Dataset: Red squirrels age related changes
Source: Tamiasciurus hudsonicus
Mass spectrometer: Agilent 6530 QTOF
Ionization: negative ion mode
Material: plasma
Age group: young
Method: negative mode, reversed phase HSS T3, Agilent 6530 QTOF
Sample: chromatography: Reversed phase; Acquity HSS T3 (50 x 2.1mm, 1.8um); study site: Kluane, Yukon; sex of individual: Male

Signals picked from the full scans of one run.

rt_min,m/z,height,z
20.11,568.281,2.8e3,1
20.12,287.612,2.1e3,-
20.13,201.889,2.1e3,-
20.13,367.167,1.4e3,-
20.13,345.184,4.2e3,1
20.13,377.196,4.1e3,1
20.14,570.293,2.1e3,1
20.17,430.317,2.4e3,1
20.18,255.823,1.9e3,-
20.18,505.205,1.3e3,-
20.18,566.277,5.0e3,1
20.18,490.259,1.7e3,-
20.18,556.250,1.6e3,1
20.20,257.176,1.5e3,-
20.20,235.858,1.3e3,-
20.20,265.852,1.3e3,-
20.21,215.869,2.1e3,-
20.21,162.839,1.8e3,-
20.21,567.296,1.8e3,-
20.21,269.839,1.6e3,-
20.21,473.191,1.3e3,1
20.22,134.892,3.2e3,-
20.22,277.146,2.4e3,-
20.23,347.191,2.1e3,-
20.23,335.222,1.8e3,1
20.23,134.865,1.4e3,-
20.23,209.118,1.4e3,-
20.24,391.286,2.4e3,1
20.24,279.866,1.7e3,-
20.24,309.363,1.4e3,-
20.24,233.154,1.3e3,-
20.25,379.212,2.1e3,-
20.25,136.892,1.6e3,-
20.25,219.848,1.6e3,-
20.26,373.202,1.6e3,-
20.27,164.926,2.2e3,-
20.28,471.259,3.4e3,-
20.28,570.297,2.2e3,1
20.29,604.327,1.9e3,-
20.29,233.861,1.8e3,-
20.30,243.196,1.7e3,-
20.33,586.293,1.3e3,1
20.33,596.321,6.4e3,1
20.33,134.865,1.9e3,-
20.33,215.164,1.9e3,-
20.36,283.190,2.3e3,1
20.36,492.273,1.3e3,1
20.38,281.864,1.3e3,-
20.38,397.224,2.4e3,-
20.38,447.259,2.2e3,-
20.38,381.226,1.9e3,-
20.38,349.219,1.5e3,-
20.39,413.221,4.3e3,1
20.40,413.219,3.6e3,-
20.40,607.350,1.4e3,-
20.40,407.279,1.4e3,-
20.41,443.185,2.0e3,1
20.41,450.221,1.7e3,-
20.42,449.219,5.8e3,1
20.42,453.211,4.6e3,1
20.42,582.342,1.9e3,1
20.42,421.202,1.6e3,-
20.43,271.191,2.8e3,1
20.45,609.364,2.6e3,1
20.46,221.154,2.4e3,-
20.47,315.198,2.1e3,1
20.48,242.946,1.9e3,-
20.48,289.120,1.6e3,-
20.48,239.165,1.4e3,-
20.50,567.317,2.7e3,1
20.51,475.306,2.6e3,1
20.51,831.412,1.6e3,1
20.51,485.259,1.4e3,-
20.53,612.318,7.0e3,1
20.53,279.197,6.2e3,1
20.53,465.211,2.7e3,1
20.55,405.227,1.6e3,1
20.56,627.374,2.4e3,1
20.58,407.280,4.1e3,1
20.59,667.405,2.0e3,1
20.59,453.284,1.8e3,1
20.61,317.212,1.8e3,-
20.61,570.300,1.5e3,1
20.61,651.376,1.3e3,1
20.61,566.277,1.3e3,-
20.61,623.379,1.3e3,1
20.61,146.935,1.3e3,-
20.64,293.180,2.3e3,1
20.67,190.929,1.4e3,-
20.67,279.867,1.4e3,-
20.68,403.213,1.3e3,-
20.69,288.620,4.8e3,2
20.70,391.285,5.0e3,1
20.70,293.185,1.9e3,-
20.71,163.897,2.6e3,-
20.71,119.908,2.2e3,-
20.74,611.155,2.5e3,1
20.77,309.207,7.0e3,1
20.77,403.181,2.1e3,-
20.78,269.211,1.5e3,-
20.78,582.340,2.9e3,1
20.78,248.961,1.9e3,-
20.79,251.165,1.5e3,-
20.80,373.223,5.1e3,1
20.80,315.197,3.1e3,1
20.80,134.865,1.3e3,-
20.81,580.326,4.6e3,1
20.83,444.333,3.8e3,-
20.84,349.237,2.8e3,-
20.86,289.124,1.7e3,-
20.86,287.612,1.5e3,2
20.87,383.242,1.5e3,-
20.87,604.328,1.4e3,-
20.88,635.343,2.1e3,1
20.89,365.233,1.6e3,-
20.89,361.224,1.4e3,-
20.94,457.206,1.5e3,-
20.95,481.272,1.6e3,1
20.96,582.340,1.5e3,1
20.97,513.283,1.3e3,1
20.98,329.233,1.9e3,-
20.98,146.931,1.3e3,-
20.99,498.285,2.9e3,1
20.99,377.271,1.6e3,-
20.99,134.864,1.3e3,-
20.99,301.157,1.8e3,1
21.00,357.263,1.9e3,-
21.01,241.181,7.6e3,1
21.02,313.182,3.9e3,1
21.04,604.324,2.1e3,1
21.04,313.235,2.3e3,1
21.07,580.326,2.5e3,1
21.08,361.224,6.3e3,1
21.08,243.196,1.2e3,-
21.09,129.936,1.8e3,-
21.09,602.308,1.7e3,1
21.09,173.926,2.3e3,-
21.09,289.124,1.5e3,-
21.10,376.226,6.7e3,-
21.10,913.478,1.9e3,1
21.11,473.276,3.5e3,1
21.11,289.122,1.8e3,-
21.11,136.892,1.7e3,-
21.12,379.250,2.6e3,1
21.12,377.259,2.0e3,-
21.12,335.224,1.8e3,1
21.16,484.218,2.3e3,1
21.16,313.238,1.4e3,-
21.16,293.209,1.4e3,-
21.17,467.227,1.5e3,-
21.20,610.304,3.8e3,1
21.22,317.212,5.9e3,1
21.22,331.192,1.5e3,-
21.23,269.212,3.9e3,1
21.23,477.319,1.7e3,1
21.23,753.406,1.6e3,1
21.23,297.204,1.6e3,-
21.23,375.214,1.3e3,-
21.24,595.385,2.8e3,1
21.24,331.188,2.0e3,-
21.24,376.215,2.2e3,-
21.24,582.338,1.6e3,1
21.25,313.239,1.4e3,-
21.26,305.180,2.6e3,1
21.26,458.312,1.9e3,1
21.26,313.235,1.6e3,-
21.27,593.370,4.9e3,1
21.27,114.056,1.4e3,-
21.28,584.356,5.0e3,1
21.29,351.230,1.7e3,-
21.29,307.190,2.7e3,1
21.30,333.206,1.6e3,-
21.32,229.179,1.5e3,-
21.34,333.138,1.3e3,-
21.35,389.269,2.5e3,1
21.36,267.148,1.9e3,-
21.36,395.202,1.4e3,-
21.38,242.944,2.2e3,-
21.39,266.151,4.4e3,-
21.39,536.299,2.7e3,1
21.40,207.836,1.7e3,-
21.40,205.839,1.6e3,-
21.40,333.135,1.3e3,-
21.41,512.300,6.3e3,1
21.41,502.267,1.3e3,-
21.42,582.343,3.2e3,-
21.42,681.385,1.7e3,1
21.43,485.259,5.8e3,-
21.43,102.955,2.5e3,-
21.44,269.212,3.1e3,-
21.44,267.144,1.5e3,-
21.45,363.212,2.7e3,-
21.45,267.193,2.5e3,1
21.45,486.263,1.9e3,-
21.45,339.217,1.9e3,-
21.46,331.203,1.3e3,-
21.46,373.259,1.3e3,-
21.47,136.891,1.6e3,-
21.47,496.303,1.6e3,1
21.49,129.937,2.4e3,-
21.52,637.358,3.6e3,1
21.52,605.369,2.3e3,-
21.54,387.238,3.4e3,1
21.54,267.148,1.3e3,-
21.54,469.363,2.5e3,-
21.54,394.190,1.2e3,-
21.55,775.389,4.9e3,1
21.55,276.160,2.5e3,-
21.56,311.221,5.5e3,1
21.56,410.195,2.7e3,2
21.56,383.188,2.6e3,-
21.56,906.536,1.8e3,1
21.57,269.211,3.6e3,1
21.59,243.196,6.8e3,1
21.59,467.294,2.2e3,1
21.59,353.189,1.5e3,-
21.59,363.217,4.9e3,1
21.59,477.323,3.3e3,1
21.59,331.204,3.2e3,-
21.59,361.201,2.6e3,1
21.60,363.215,4.0e3,1
21.60,337.239,2.5e3,1
21.60,329.189,2.2e3,-
21.60,382.202,1.8e3,2
21.60,146.929,1.4e3,-
21.63,134.893,3.9e3,-
21.63,555.426,3.2e3,1
21.64,119.908,2.2e3,-
21.64,570.258,1.5e3,-
21.64,502.271,7.9e3,1
21.64,580.290,4.1e3,1
21.64,570.263,1.4e3,-
21.65,484.304,4.0e3,-
21.65,465.273,2.2e3,-
21.65,485.289,1.7e3,-
21.65,455.244,1.6e3,-
21.65,529.245,1.5e3,-
21.66,525.342,2.7e3,1
21.67,475.291,2.2e3,-
21.68,163.897,3.0e3,-
21.69,271.228,7.8e3,1
21.69,349.238,2.8e3,-
21.69,317.213,2.0e3,-
21.69,329.186,1.8e3,-
21.69,347.203,1.4e3,-
21.71,828.540,5.8e3,1
21.71,630.303,4.9e3,1
21.71,359.223,3.3e3,1
21.71,395.174,2.1e3,-
21.71,620.276,1.9e3,-
21.71,394.150,1.6e3,-
21.71,391.165,1.6e3,-
21.71,634.248,1.6e3,1
21.71,199.170,1.5e3,-
21.71,436.090,1.2e3,-
21.72,269.211,2.5e3,-
21.73,481.280,3.8e3,-
21.73,277.145,3.0e3,1
21.73,528.288,2.2e3,-
21.73,467.298,1.6e3,1
21.75,223.169,1.6e3,-
21.75,192.928,1.3e3,-
21.76,102.952,2.4e3,-
21.76,146.927,1.4e3,-
21.76,118.927,1.3e3,-
21.77,173.926,2.5e3,-
21.77,376.206,1.3e3,-
21.77,365.141,1.3e3,-
21.78,299.223,4.5e3,-
21.78,433.296,1.3e3,1
21.79,117.928,2.5e3,-
21.79,136.892,1.9e3,-
21.80,437.288,3.1e3,1
21.80,459.273,2.8e3,-
21.80,449.248,1.4e3,-
21.81,427.262,4.6e3,1
21.82,478.166,1.4e3,-
21.82,396.219,1.3e3,-
21.83,365.231,6.8e3,1
21.83,446.228,4.1e3,-
21.83,586.316,4.0e3,1
21.83,298.156,3.0e3,-
21.83,380.167,1.7e3,-
21.83,336.154,1.7e3,-
21.83,376.201,1.6e3,-
21.83,198.930,1.5e3,-
21.84,257.130,7.9e3,-
21.84,377.271,7.6e3,-
21.84,489.317,6.5e3,1
21.84,333.218,6.3e3,1
21.84,329.129,5.7e3,-
21.84,403.133,4.2e3,-
21.84,550.312,4.0e3,-
21.84,551.296,3.8e3,-
21.84,325.115,3.2e3,-
21.84,335.210,3.1e3,1
21.84,355.203,3.1e3,1
21.84,259.126,2.6e3,-
21.84,356.062,2.5e3,-
21.84,643.488,2.4e3,-
21.84,557.441,2.3e3,1
21.84,433.220,2.3e3,1
21.84,248.960,2.2e3,-
21.84,132.941,2.1e3,-
21.84,110.976,2.0e3,-
21.84,358.060,2.0e3,-
21.84,387.216,1.9e3,-
21.84,393.106,1.8e3,-
21.84,309.175,1.8e3,-
21.84,471.123,1.8e3,-
21.84,480.283,1.7e3,-
21.84,705.460,1.6e3,1
21.84,625.293,1.6e3,-
21.84,215.033,1.4e3,-
21.84,711.477,1.4e3,-
21.84,637.470,1.4e3,-
21.84,369.230,1.4e3,-
21.84,475.280,1.4e3,-
21.84,519.402,1.3e3,-
21.84,327.042,1.3e3,-
21.84,773.445,1.3e3,-
21.84,779.465,1.3e3,-
21.84,399.347,6.5e3,1
21.84,557.309,3.3e3,1
21.84,360.015,2.2e3,-
21.84,362.011,2.2e3,-
21.84,655.442,2.1e3,-
21.84,295.159,2.1e3,-
21.84,359.220,1.9e3,-
21.84,455.251,1.6e3,-
21.84,499.275,1.3e3,-
21.84,366.089,1.3e3,-
21.84,376.116,1.3e3,-
21.84,540.291,1.3e3,-
21.85,501.275,3.9e3,-
21.85,784.473,3.9e3,1
21.85,556.321,3.1e3,-
21.85,347.103,2.8e3,1
21.85,314.119,2.2e3,-
21.85,497.179,1.7e3,-
21.85,498.267,1.5e3,-
21.86,648.262,5.1e3,1
21.86,419.165,3.8e3,1
21.86,895.558,3.5e3,1
21.86,723.418,2.8e3,-
21.86,58.997,2.6e3,-
21.86,179.056,1.7e3,-
21.87,502.292,6.4e3,-
21.87,620.276,6.2e3,1
21.87,328.099,6.0e3,-
21.87,634.247,6.0e3,1
21.87,698.291,4.1e3,1
21.87,285.243,3.4e3,1
21.87,313.238,2.3e3,-
21.87,688.265,2.2e3,1
21.87,284.224,1.6e3,-
21.87,842.515,1.6e3,-
21.87,812.542,1.5e3,-
21.87,692.270,1.4e3,-
21.88,814.558,6.6e3,1
21.88,516.287,3.4e3,1
21.88,243.196,3.1e3,-
21.88,465.276,2.9e3,-
21.88,455.242,1.8e3,1
21.88,497.291,1.8e3,-
21.88,466.288,1.4e3,-
21.89,449.152,7.9e3,1
21.89,991.579,3.2e3,1
21.89,317.212,1.3e3,-
21.89,343.083,6.7e3,-
21.89,739.414,4.4e3,1
21.89,962.505,2.7e3,1
21.89,331.213,2.5e3,-
21.90,852.470,5.2e3,1
21.90,447.189,3.9e3,1
21.90,858.515,3.1e3,-
21.90,807.507,2.2e3,1
21.90,557.265,1.4e3,-
21.90,967.576,1.3e3,-
21.91,835.348,3.0e3,1
21.91,874.464,2.7e3,1
21.91,155.865,2.0e3,-
21.91,675.360,1.7e3,1
21.91,857.333,1.6e3,-
21.91,522.118,1.3e3,-
21.92,195.810,7.3e3,-
21.92,838.334,6.0e3,1
21.92,475.133,4.9e3,1
21.92,845.375,4.8e3,1
21.92,153.868,3.8e3,-
21.92,417.173,3.2e3,-
21.92,503.074,3.0e3,-
21.92,882.279,2.9e3,-
21.92,478.288,2.0e3,-
21.92,440.195,1.9e3,-
21.92,515.102,1.5e3,-
21.92,305.179,1.5e3,-
21.93,357.264,5.5e3,1
21.93,505.072,3.2e3,-
21.93,517.116,2.9e3,-
